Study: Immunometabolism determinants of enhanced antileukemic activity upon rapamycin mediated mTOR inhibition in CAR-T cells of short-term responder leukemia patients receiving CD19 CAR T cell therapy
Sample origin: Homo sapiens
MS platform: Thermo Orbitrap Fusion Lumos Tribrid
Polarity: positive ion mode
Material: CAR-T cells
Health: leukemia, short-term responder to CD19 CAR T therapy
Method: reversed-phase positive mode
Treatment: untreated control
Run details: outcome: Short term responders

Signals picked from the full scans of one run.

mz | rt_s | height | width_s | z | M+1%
102.9703 | 90 | 3.9e5 | 9 | - | -
116.9662 | 90 | 1.3e6 | 9 | - | -
125.9864 | 90 | 6.6e5 | 9 | - | -
146.0924 | 90 | 4.0e5 | 4 | - | -
667.0828 | 90 | 3.4e5 | 7 | - | -
135.9453 | 91 | 1.7e6 | 10 | - | -
118.9426 | 91 | 1.2e6 | 4 | - | -
128.9506 | 91 | 6.9e5 | 8 | - | -
576.0736 | 91 | 6.1e5 | 7 | - | -
277.1030 | 91 | 6.0e5 | 5 | - | -
128.0191 | 91 | 5.9e5 | 12 | - | -
175.1190 | 93 | 3.9e5 | 23 | - | -
243.0640 | 93 | 2.9e5 | 6 | - | -
127.1333 | 94 | 1.2e6 | 4 | - | -
560.0788 | 94 | 9.9e5 | 7 | 1 | 17
251.2657 | 94 | 6.6e5 | 4 | - | -
429.3064 | 94 | 5.4e5 | 3 | - | -
414.3421 | 94 | 5.2e5 | 4 | - | -
273.2478 | 94 | 3.8e5 | 2 | - | -
305.1850 | 94 | 3.4e5 | 3 | - | -
226.0614 | 94 | 3.2e5 | 6 | - | -
430.3130 | 94 | 3.1e5 | 2 | - | -
102.9702 | 94 | 3.0e5 | 4 | - | -
341.1616 | 94 | 2.8e5 | 3 | - | -
278.0327 | 94 | 2.7e5 | 4 | - | -
116.9661 | 95 | 9.6e5 | 4 | - | -
170.1003 | 95 | 5.3e5 | 5 | - | -
271.0590 | 95 | 2.9e5 | 6 | - | -
224.0634 | 95 | 4.7e5 | 37 | - | -
210.0888 | 95 | 2.8e5 | 6 | - | -
487.1160 | 96 | 2.9e5 | 5 | - | -
162.0761 | 96 | 2.9e5 | 3 | - | -
450.1723 | 97 | 7.2e5 | 3 | - | -
102.9702 | 97 | 3.6e5 | 8 | - | -
236.9390 | 97 | 3.2e5 | 21 | - | -
357.0671 | 98 | 1.3e6 | 40 | 1 | 23
392.0343 | 98 | 3.2e5 | 5 | - | -
347.0254 | 98 | 1.2e6 | 5 | 1 | 18
245.2296 | 98 | 1.1e6 | 39 | - | -
672.1059 | 98 | 5.1e5 | 4 | - | -
189.0735 | 98 | 4.2e5 | 4 | - | -
401.9894 | 98 | 4.0e5 | 5 | - | -
214.0256 | 98 | 3.3e5 | 4 | - | -
215.0421 | 98 | 3.2e5 | 4 | - | -
214.5077 | 98 | 3.1e5 | 4 | - | -
423.9603 | 98 | 2.9e5 | 5 | - | -
437.9658 | 98 | 2.9e5 | 5 | - | -
118.9426 | 99 | 1.3e6 | 9 | - | -
446.9873 | 99 | 9.6e5 | 5 | 1 | 15
222.0119 | 99 | 6.3e5 | 4 | - | -
428.0081 | 99 | 5.6e5 | 5 | 1 | 18
374.5257 | 99 | 5.3e5 | 4 | 2 | 42
375.0953 | 99 | 4.4e5 | 35 | - | -
144.9611 | 99 | 4.3e5 | 21 | - | -
107.9504 | 99 | 4.2e5 | 21 | - | -
717.1145 | 99 | 4.2e5 | 5 | - | -
498.9585 | 99 | 3.7e5 | 5 | - | -
367.0439 | 99 | 2.9e5 | 3 | - | -
694.0872 | 99 | 2.9e5 | 5 | - | -
373.0806 | 99 | 6.1e5 | 40 | - | -
223.0311 | 99 | 4.2e5 | 5 | - | -
499.9661 | 99 | 3.8e5 | 5 | - | -
436.9582 | 99 | 2.9e5 | 5 | - | -
163.9403 | 100 | 1.6e6 | 20 | - | -
116.9662 | 100 | 1.5e6 | 8 | - | -
123.0551 | 100 | 5.2e5 | 2 | - | -
146.9375 | 100 | 2.9e5 | 18 | - | -
174.1489 | 101 | 4.7e5 | 4 | - | -
153.9559 | 101 | 2.8e5 | 7 | - | -
113.9636 | 101 | 1.5e6 | 10 | - | -
224.1734 | 101 | 9.5e5 | 4 | 1 | 15
310.1714 | 101 | 7.0e5 | 4 | 1 | 15
287.1832 | 101 | 5.9e5 | 5 | - | -
269.1726 | 101 | 4.7e5 | 4 | - | -
139.0754 | 101 | 3.3e5 | 108 | - | -
711.1276 | 101 | 3.3e5 | 4 | - | -
169.0354 | 101 | 2.7e5 | 4 | - | -
170.0811 | 102 | 1.4e6 | 4 | 1 | 8
176.0554 | 102 | 1.1e6 | 5 | - | -
252.1682 | 102 | 1.0e6 | 4 | 1 | 14
198.0372 | 102 | 7.0e5 | 4 | - | -
198.1576 | 102 | 6.8e5 | 4 | - | -
295.0663 | 102 | 5.8e5 | 3 | - | -
170.9767 | 102 | 4.9e5 | 4 | - | -
134.0448 | 102 | 4.4e5 | 4 | - | -
332.5618 | 102 | 4.2e5 | 4 | 2 | 32
158.0448 | 102 | 4.0e5 | 4 | - | -
152.0706 | 102 | 3.9e5 | 5 | - | -
158.1176 | 102 | 3.7e5 | 4 | - | -
242.1839 | 102 | 3.6e5 | 4 | - | -
189.9560 | 102 | 3.0e5 | 4 | - | -
174.9915 | 102 | 3.0e5 | 4 | - | -
207.9665 | 102 | 2.9e5 | 4 | - | -
167.0554 | 102 | 2.9e5 | 51 | - | -
138.0428 | 102 | 4.6e5 | 4 | - | -
233.9823 | 102 | 3.1e5 | 3 | - | -
140.9871 | 102 | 3.1e5 | 4 | - | -
128.9507 | 103 | 1.2e6 | 8 | - | -
125.9863 | 103 | 7.0e5 | 20 | - | -
130.9664 | 103 | 6.3e5 | 24 | - | -
